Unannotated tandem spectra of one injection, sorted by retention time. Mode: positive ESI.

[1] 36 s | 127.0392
mass/charge | relative abundance
82.0683 | 6
84.0415 | 3
84.9605 | 27
86.9568 | 4
102.9691 | 7
116.9701 | 3
127.0406 | 100

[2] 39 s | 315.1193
mass/charge | relative abundance
105.0325 | 16
149.0590 | 100
161.9955 | 11
216.9045 | 9
236.0156 | 10
270.9246 | 9
273.1043 | 10
278.9119 | 13
281.0534 | 9
303.0856 | 9

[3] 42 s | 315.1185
mass/charge | relative abundance
84.9582 | 10
105.0348 | 10
149.0578 | 100
150.0464 | 12
182.9952 | 9
189.1187 | 9
199.1543 | 9
224.0756 | 11
272.0970 | 9
295.2362 | 10

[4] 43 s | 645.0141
mass/charge | relative abundance
83.0220 | 50
209.9357 | 47
247.9395 | 47
252.9895 | 42
277.3443 | 52
292.9077 | 42
370.8272 | 48
470.8477 | 50
516.8853 | 41
645.0133 | 100

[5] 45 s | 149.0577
mass/charge | relative abundance
84.9588 | 11
105.0345 | 26
108.9865 | 17
114.0244 | 8
122.0189 | 11
126.9687 | 7
128.0117 | 8
132.0988 | 7
146.0324 | 9
149.0603 | 100

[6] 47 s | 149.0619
mass/charge | relative abundance
84.9590 | 9
91.0568 | 8
105.0366 | 8
106.9979 | 11
107.9439 | 8
114.9538 | 9
119.0584 | 8
132.0042 | 16
136.9952 | 11
149.0604 | 100

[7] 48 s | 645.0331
mass/charge | relative abundance
337.6689 | 68
346.8269 | 62
355.0799 | 62
395.6930 | 64
431.0573 | 89
448.8492 | 72
460.4754 | 68
487.5381 | 72
522.8282 | 100
645.0291 | 72

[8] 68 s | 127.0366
mass/charge | relative abundance
80.0487 | 5
84.9591 | 32
98.9851 | 4
102.9509 | 6
102.9716 | 11
112.9634 | 4
127.0383 | 100

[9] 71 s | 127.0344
mass/charge | relative abundance
80.9929 | 11
84.9599 | 100
85.9597 | 12
87.0043 | 22
102.9670 | 24
108.0459 | 11
110.0138 | 9
112.9664 | 9
120.9805 | 39
124.8438 | 11

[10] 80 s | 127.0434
mass/charge | relative abundance
80.9942 | 18
81.0309 | 20
84.9593 | 100

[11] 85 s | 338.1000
mass/charge | relative abundance
97.9928 | 67
119.1481 | 100
178.9077 | 60
185.0754 | 67
199.0752 | 81
218.0461 | 86
248.0988 | 79
266.0468 | 71
270.0228 | 62
303.9008 | 76

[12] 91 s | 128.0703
mass/charge | relative abundance
125.0185 | 100

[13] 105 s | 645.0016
mass/charge | relative abundance
222.9534 | 63
295.3389 | 70
318.9614 | 74
337.1106 | 100
401.9129 | 57
488.8881 | 61
495.5312 | 57
525.1122 | 63
596.9509 | 61
644.9995 | 59

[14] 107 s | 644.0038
mass/charge | relative abundance
135.0036 | 10
245.9521 | 14
379.2898 | 9
389.8672 | 10
443.3210 | 11
456.2017 | 10
457.8345 | 10
563.8195 | 11
574.8980 | 10
644.0068 | 100

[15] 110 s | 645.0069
mass/charge | relative abundance
90.9779 | 64
170.0534 | 64
263.9519 | 100
295.1985 | 66
326.3377 | 75
449.3714 | 80
479.4276 | 70
489.3952 | 70
492.6676 | 66
586.6401 | 64

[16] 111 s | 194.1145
mass/charge | relative abundance
95.0824 | 7
117.0963 | 10
133.0815 | 10
135.0459 | 23
165.0004 | 7
170.9719 | 20
171.0191 | 10
178.0191 | 8
190.9663 | 7
194.1173 | 100

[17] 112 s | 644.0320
mass/charge | relative abundance
307.8672 | 89
339.2155 | 65
391.9030 | 62
449.2177 | 89
502.2484 | 100
505.4664 | 78
568.0080 | 65
577.7396 | 81
622.0230 | 81
641.0026 | 81

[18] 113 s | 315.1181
mass/charge | relative abundance
105.0375 | 11
136.9324 | 6
149.0603 | 100
150.0609 | 16
182.0206 | 6
189.1067 | 5
210.9165 | 5
216.0111 | 5
281.1255 | 6
291.9007 | 6

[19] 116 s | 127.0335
mass/charge | relative abundance
84.9608 | 100
87.9570 | 14
102.9695 | 27
103.9772 | 14
120.9788 | 18

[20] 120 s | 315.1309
mass/charge | relative abundance
86.0968 | 8
105.0313 | 13
134.0393 | 12
149.0585 | 100
150.0629 | 24
150.1465 | 10
268.1044 | 8
306.9179 | 9
310.8737 | 8
313.2284 | 13

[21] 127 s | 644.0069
mass/charge | relative abundance
327.1722 | 11
347.9503 | 8
373.0531 | 8
429.4509 | 9
453.4883 | 10
479.4871 | 8
519.8816 | 8
557.0152 | 8
579.0298 | 10
644.0151 | 100

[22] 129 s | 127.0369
mass/charge | relative abundance
84.9606 | 45
85.0379 | 5
85.9622 | 8
97.8541 | 9
102.9476 | 6
102.9723 | 7
120.9824 | 11
127.0389 | 100

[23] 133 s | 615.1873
mass/charge | relative abundance
301.0767 | 21
307.0843 | 6
326.0489 | 4
337.1042 | 100
338.1101 | 22
340.9749 | 4
371.0695 | 6
402.9128 | 4
537.3816 | 4

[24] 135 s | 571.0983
mass/charge | relative abundance
271.0265 | 5
293.0145 | 21
294.0112 | 4
301.0726 | 100
302.0754 | 16
303.0678 | 6

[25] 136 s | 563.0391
mass/charge | relative abundance
155.0323 | 10
271.0124 | 10
271.0347 | 13
293.0147 | 100
294.0189 | 27
295.0073 | 13
304.7315 | 12
334.0500 | 12
470.9461 | 12
554.9290 | 10

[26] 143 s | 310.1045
mass/charge | relative abundance
129.1518 | 10
167.0732 | 8
171.0006 | 12
182.0610 | 20
210.0924 | 25
225.0326 | 9
238.0874 | 25
265.9948 | 10
282.0772 | 18
310.1074 | 100

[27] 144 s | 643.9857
mass/charge | relative abundance
177.0407 | 97
235.8878 | 65
267.1063 | 67
314.8982 | 70
384.1269 | 80
426.8376 | 75
463.2584 | 82
517.2214 | 75
546.8606 | 100
561.3309 | 97

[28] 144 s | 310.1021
mass/charge | relative abundance
116.9708 | 24
182.0629 | 66
210.0598 | 45
217.0377 | 22
238.0826 | 100
264.9945 | 23
282.0758 | 99
283.0839 | 27
285.9503 | 27
303.1837 | 29

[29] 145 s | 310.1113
mass/charge | relative abundance
83.0776 | 5
210.0940 | 14
218.8739 | 6
252.9721 | 6
266.9539 | 6
282.0791 | 18
289.1564 | 6
290.8494 | 6
303.1953 | 6
310.1069 | 100

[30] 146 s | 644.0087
mass/charge | relative abundance
285.1104 | 9
326.9087 | 10
371.9015 | 11
434.2490 | 8
548.9025 | 11
558.2892 | 9
567.8262 | 9
581.8434 | 8
593.1644 | 10
644.0064 | 100

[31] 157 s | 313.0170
mass/charge | relative abundance
104.0449 | 13
105.0338 | 12
136.0415 | 10
149.0595 | 100
184.0141 | 9
225.9159 | 9
230.9738 | 11
235.8060 | 8
288.9640 | 10
313.0216 | 14

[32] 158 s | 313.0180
mass/charge | relative abundance
99.0466 | 10
105.0340 | 11
136.0348 | 10
149.0613 | 100
150.0628 | 10
184.0102 | 25
193.0908 | 13
259.9301 | 9
288.9308 | 11
313.0190 | 40

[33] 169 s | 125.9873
mass/charge | relative abundance
81.0613 | 10
84.9593 | 100
85.9644 | 8
101.9884 | 9
102.9686 | 39
112.9456 | 5
120.9799 | 7

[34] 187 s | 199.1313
mass/charge | relative abundance
107.0831 | 8
115.9568 | 15
131.0080 | 13
151.9833 | 10
174.9821 | 10
175.9886 | 9
176.9800 | 10
181.1271 | 9
194.9954 | 8
199.1297 | 100

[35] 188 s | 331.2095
mass/charge | relative abundance
149.0588 | 16
172.0806 | 7
179.0622 | 7
222.0033 | 8
255.0334 | 8
285.9934 | 7
314.1935 | 8
317.8186 | 10
329.1931 | 21
331.2053 | 100

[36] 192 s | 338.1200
mass/charge | relative abundance
178.9873 | 71
191.9591 | 62
233.9185 | 82
242.8784 | 65
267.1531 | 79
268.9613 | 76
288.9984 | 73
307.9261 | 97
320.0190 | 68
324.6673 | 100

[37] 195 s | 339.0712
mass/charge | relative abundance
218.0255 | 7
273.0977 | 5
276.9540 | 4
337.1061 | 100

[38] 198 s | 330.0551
mass/charge | relative abundance
98.9874 | 13
144.0698 | 14
149.0613 | 42
156.0776 | 19
221.0562 | 13
274.0453 | 16
289.2192 | 24
312.0833 | 21
324.0678 | 14
330.0540 | 100

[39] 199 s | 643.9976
mass/charge | relative abundance
329.1377 | 31
333.0662 | 100
382.8576 | 32
451.5508 | 39
538.9402 | 37
552.7098 | 34
554.9935 | 39
569.0276 | 35
601.9155 | 44
640.9873 | 35

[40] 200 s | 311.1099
mass/charge | relative abundance
92.0486 | 15
108.0440 | 27
154.0616 | 7
155.0676 | 4
156.0112 | 68
156.0769 | 100
157.0788 | 5
173.0589 | 13
218.0247 | 25
245.1013 | 18

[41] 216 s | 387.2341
mass/charge | relative abundance
102.9725 | 12
148.9647 | 21
253.9320 | 14
312.9900 | 13
313.0645 | 13
319.9458 | 13
325.9895 | 16
343.8373 | 16
357.0328 | 13
387.2394 | 100

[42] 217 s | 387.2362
mass/charge | relative abundance
135.9067 | 9
161.9821 | 8
180.1428 | 9
245.0664 | 8
254.9280 | 11
277.0321 | 11
333.0245 | 10
343.1526 | 9
385.1833 | 8
387.2339 | 100

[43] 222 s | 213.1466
mass/charge | relative abundance
84.9560 | 10
104.9729 | 7
125.9861 | 13
129.9798 | 11
131.9175 | 9
143.9940 | 22
149.9412 | 7
153.0893 | 8
191.0377 | 9
213.1469 | 100

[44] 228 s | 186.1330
mass/charge | relative abundance
75.0262 | 10
79.0207 | 11
127.0953 | 17
144.0009 | 12
144.9896 | 9
151.0642 | 11
163.1139 | 100
181.1270 | 36
181.9505 | 10
186.1330 | 26

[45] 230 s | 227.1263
mass/charge | relative abundance
85.1003 | 10
101.9846 | 9
110.9722 | 10
126.0356 | 10
136.0454 | 10
172.9176 | 12
184.0310 | 10
203.8892 | 9
223.0066 | 10
227.1242 | 100

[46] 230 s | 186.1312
mass/charge | relative abundance
117.0693 | 6
127.0897 | 6
145.1037 | 22
163.0840 | 6
163.1148 | 100
164.0668 | 5
169.0801 | 6
180.0157 | 7
181.1278 | 22
186.1293 | 14

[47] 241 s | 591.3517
mass/charge | relative abundance
234.1426 | 9
278.1882 | 100
279.1909 | 22
284.1398 | 8
337.1065 | 14
346.9832 | 8
474.2074 | 8
485.7634 | 9
513.8357 | 10
515.9541 | 8

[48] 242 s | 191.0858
mass/charge | relative abundance
116.9823 | 7
143.8466 | 8
155.9892 | 10
167.9748 | 7
168.0250 | 6
168.9481 | 9
175.9546 | 6
189.0665 | 7
191.0835 | 100

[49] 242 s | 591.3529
mass/charge | relative abundance
191.0849 | 16
206.1052 | 9
233.1332 | 23
277.0421 | 12
278.1925 | 100
279.1937 | 18
416.9912 | 9
451.3233 | 10
477.0571 | 12
521.0256 | 9

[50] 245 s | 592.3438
mass/charge | relative abundance
191.0832 | 7
205.1037 | 9
233.1345 | 15
249.0618 | 5
273.0951 | 5
278.1913 | 100
279.1951 | 24
280.1928 | 9
406.8770 | 5
527.8215 | 5

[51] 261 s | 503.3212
mass/charge | relative abundance
220.0650 | 12
263.0362 | 13
264.9093 | 9
378.9584 | 9
418.9600 | 11
427.9688 | 9
462.8946 | 10
500.6034 | 10
501.2441 | 9
503.3172 | 100

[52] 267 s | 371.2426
mass/charge | relative abundance
81.0669 | 9
106.9537 | 5
147.0885 | 5
167.0050 | 6
203.9348 | 6
247.9326 | 5
247.9829 | 6
302.0561 | 5
369.1933 | 5
371.2404 | 100

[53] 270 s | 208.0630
mass/charge | relative abundance
90.9779 | 24
107.0002 | 24
108.9986 | 21
120.9813 | 26
143.9957 | 34
167.0821 | 30
184.1126 | 63
195.0968 | 25
198.0536 | 27
208.0639 | 100

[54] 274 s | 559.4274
mass/charge | relative abundance
117.0902 | 100
203.0472 | 46
233.1789 | 34
291.2140 | 39
304.9961 | 37
397.4258 | 38
433.3018 | 36
489.0403 | 38
513.0061 | 51
514.9817 | 36

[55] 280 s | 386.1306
mass/charge | relative abundance
106.0650 | 8
114.0752 | 10
215.0981 | 9
226.0417 | 8
229.1121 | 13
230.1122 | 10
231.0547 | 9
231.1216 | 9
277.1808 | 9
386.1301 | 100

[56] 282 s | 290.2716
mass/charge | relative abundance
95.0875 | 22
118.0868 | 18
120.0129 | 16
177.0129 | 20
190.9664 | 16
194.7659 | 16
197.0701 | 23
230.8293 | 24
237.1079 | 15
242.2476 | 100

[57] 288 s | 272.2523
mass/charge | relative abundance
86.0631 | 16
106.0803 | 17
187.0024 | 24
219.0053 | 28
251.9750 | 22
254.2471 | 100
254.9436 | 22
257.1110 | 22
265.1270 | 17
268.9914 | 18

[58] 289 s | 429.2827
mass/charge | relative abundance
160.9994 | 11
237.9760 | 12
255.0035 | 8
363.6599 | 10
372.8904 | 12
379.0088 | 11
398.1306 | 11
417.0975 | 12
424.8759 | 12
429.2858 | 100

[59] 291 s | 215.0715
mass/charge | relative abundance
84.9604 | 9
121.0157 | 20
129.0667 | 11
150.8964 | 12
181.8640 | 12
184.1099 | 42
204.0649 | 12
206.0685 | 10
212.1080 | 41
215.0712 | 100

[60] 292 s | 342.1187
mass/charge | relative abundance
184.1124 | 14
212.1090 | 14
268.0971 | 64
269.1009 | 15
314.0879 | 12
316.0866 | 19
328.1012 | 18
333.1158 | 29
334.0959 | 21
342.1181 | 100

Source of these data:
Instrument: impact
Preparation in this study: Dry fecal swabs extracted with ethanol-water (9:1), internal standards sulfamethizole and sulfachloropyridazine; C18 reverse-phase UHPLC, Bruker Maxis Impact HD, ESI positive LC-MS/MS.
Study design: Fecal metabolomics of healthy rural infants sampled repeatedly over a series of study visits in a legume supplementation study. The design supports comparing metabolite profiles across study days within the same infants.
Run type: standard
Method: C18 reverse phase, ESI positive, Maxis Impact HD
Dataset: Malawi Legume Study
Repository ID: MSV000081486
